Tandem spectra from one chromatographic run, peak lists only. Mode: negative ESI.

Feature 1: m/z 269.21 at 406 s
269.21 : 100%

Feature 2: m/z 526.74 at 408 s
126.91 : 100%
160.84 : 26%
162.84 : 25%
203.03 : 31%
284.98 : 22%

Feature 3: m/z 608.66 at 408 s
126.90 : 100%
297.15 : 29%
311.17 : 22%

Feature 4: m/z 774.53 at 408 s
126.91 : 25%
310.84 : 40%
311.84 : 30%
312.83 : 100%
313.83 : 20%
314.84 : 20%
434.75 : 16%
460.74 : 10%
462.75 : 13%
468.68 : 14%
471.67 : 12%
500.68 : 11%
510.66 : 18%
511.67 : 12%
512.67 : 50%
513.66 : 13%
514.67 : 23%
556.67 : 16%
590.60 : 16%
591.60 : 13%
592.59 : 71%
593.59 : 30%
594.59 : 56%
595.59 : 10%
596.59 : 17%
772.54 : 10%
774.53 : 23%
774.56 : 14%

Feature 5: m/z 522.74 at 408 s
126.91 : 100%
184.82 : 27%
291.84 : 21%
311.17 : 50%
325.13 : 22%

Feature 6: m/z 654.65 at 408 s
126.90 : 100%

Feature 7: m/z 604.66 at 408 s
114.98 : 37%
126.91 : 100%
311.17 : 28%
356.99 : 21%
373.19 : 22%

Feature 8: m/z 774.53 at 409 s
126.90 : 23%
216.83 : 10%
310.84 : 32%
311.84 : 15%
312.84 : 100%
313.84 : 21%
314.83 : 30%
362.44 : 9%
432.75 : 9%
433.76 : 9%
434.75 : 11%
460.75 : 21%
462.75 : 23%
466.68 : 12%
468.68 : 20%
470.68 : 14%
510.66 : 26%
511.67 : 20%
512.66 : 43%
513.66 : 14%
514.66 : 31%
591.59 : 16%
592.59 : 33%
593.60 : 30%
594.59 : 79%
595.59 : 10%
772.54 : 9%
774.53 : 22%

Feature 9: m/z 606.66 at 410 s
126.90 : 100%
308.91 : 26%
606.74 : 25%

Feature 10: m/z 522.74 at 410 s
126.90 : 100%
159.05 : 47%
311.17 : 86%
322.00 : 40%

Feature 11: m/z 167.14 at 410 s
109.06 : 100%

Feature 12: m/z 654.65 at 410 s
126.90 : 100%

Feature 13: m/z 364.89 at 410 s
305.19 : 100%

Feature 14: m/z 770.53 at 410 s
126.90 : 81%
214.84 : 26%
234.04 : 20%
274.87 : 21%
309.84 : 44%
310.84 : 91%
311.84 : 39%
312.83 : 58%
314.83 : 23%
431.76 : 19%
432.76 : 19%
460.74 : 19%
460.76 : 18%
508.66 : 37%
509.67 : 44%
510.66 : 36%
511.67 : 22%
512.66 : 54%
533.65 : 25%
588.59 : 27%
589.59 : 69%
590.59 : 100%
591.59 : 64%
592.59 : 81%
770.54 : 17%

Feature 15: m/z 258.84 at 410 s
118.91 : 100%

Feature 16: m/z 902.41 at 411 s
126.90 : 41%
244.83 : 4%
290.82 : 18%
292.81 : 18%
311.17 : 25%
312.17 : 8%
327.18 : 5%
389.75 : 4%
390.75 : 4%
392.75 : 4%
681.57 : 10%
682.57 : 43%
683.57 : 19%
684.57 : 100%
685.57 : 19%
686.57 : 53%
687.57 : 6%
900.40 : 16%
900.48 : 4%
902.41 : 32%

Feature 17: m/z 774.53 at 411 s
126.90 : 45%
216.84 : 10%
276.80 : 10%
310.84 : 62%
311.17 : 11%
311.84 : 19%
312.84 : 100%
314.83 : 47%
432.75 : 20%
434.75 : 17%
460.75 : 19%
462.75 : 26%
468.68 : 16%
510.67 : 31%
511.67 : 14%
512.67 : 49%
513.67 : 13%
514.66 : 22%
556.67 : 16%
590.59 : 18%
591.59 : 21%
592.59 : 63%
593.59 : 33%
594.59 : 59%
595.59 : 11%
596.59 : 11%
772.54 : 16%
774.53 : 24%

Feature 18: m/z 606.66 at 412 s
126.90 : 100%
172.84 : 19%
311.17 : 25%

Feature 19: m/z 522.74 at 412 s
126.91 : 84%
203.03 : 42%
311.16 : 73%
311.17 : 100%
312.17 : 55%
362.89 : 43%
364.88 : 65%

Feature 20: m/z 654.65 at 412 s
126.91 : 100%

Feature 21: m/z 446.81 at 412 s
216.03 : 80%
280.90 : 100%
295.10 : 75%

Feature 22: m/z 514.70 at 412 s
126.91 : 100%
214.92 : 15%
311.17 : 15%

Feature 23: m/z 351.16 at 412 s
311.17 : 100%
351.23 : 34%

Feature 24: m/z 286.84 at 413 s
118.91 : 100%

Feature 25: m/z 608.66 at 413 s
126.90 : 100%
311.17 : 28%

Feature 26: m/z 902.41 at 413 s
126.91 : 40%
290.82 : 21%
291.81 : 8%
292.81 : 15%
293.81 : 6%
311.17 : 55%
312.17 : 8%
325.18 : 6%
327.18 : 5%
372.67 : 6%
392.74 : 6%
554.67 : 6%
558.63 : 5%
604.65 : 9%
606.66 : 5%
680.58 : 5%
681.56 : 8%
682.57 : 52%
683.56 : 30%
684.57 : 100%
685.57 : 21%
686.56 : 64%
688.57 : 8%
900.41 : 17%
902.40 : 42%

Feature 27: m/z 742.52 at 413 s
126.91 : 36%
170.84 : 18%
214.84 : 27%
216.83 : 100%
218.83 : 45%
296.94 : 21%
376.85 : 59%
378.85 : 16%
428.74 : 22%
456.77 : 59%
458.77 : 25%
486.75 : 19%
488.75 : 17%
500.75 : 21%
524.68 : 24%
534.69 : 17%

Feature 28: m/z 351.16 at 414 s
311.17 : 100%

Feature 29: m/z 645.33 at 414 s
112.99 : 13%
116.93 : 66%
126.90 : 54%
171.98 : 15%
196.91 : 8%
311.17 : 100%
312.16 : 10%
312.17 : 19%
313.16 : 8%
611.65 : 9%
645.32 : 48%

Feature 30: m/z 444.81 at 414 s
126.90 : 59%
365.16 : 100%
366.17 : 60%

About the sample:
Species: Asparagopsis taxiformis
Mass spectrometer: Bruker timsTOF
Time: Fall
Material: gametophyte thalli
Sampling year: 2021
This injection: temp: 27; sample source: sample; chromatography: Reversed phase; Phenomenex Kinetex C18 (50 x 2.1mm,1.7um)
Data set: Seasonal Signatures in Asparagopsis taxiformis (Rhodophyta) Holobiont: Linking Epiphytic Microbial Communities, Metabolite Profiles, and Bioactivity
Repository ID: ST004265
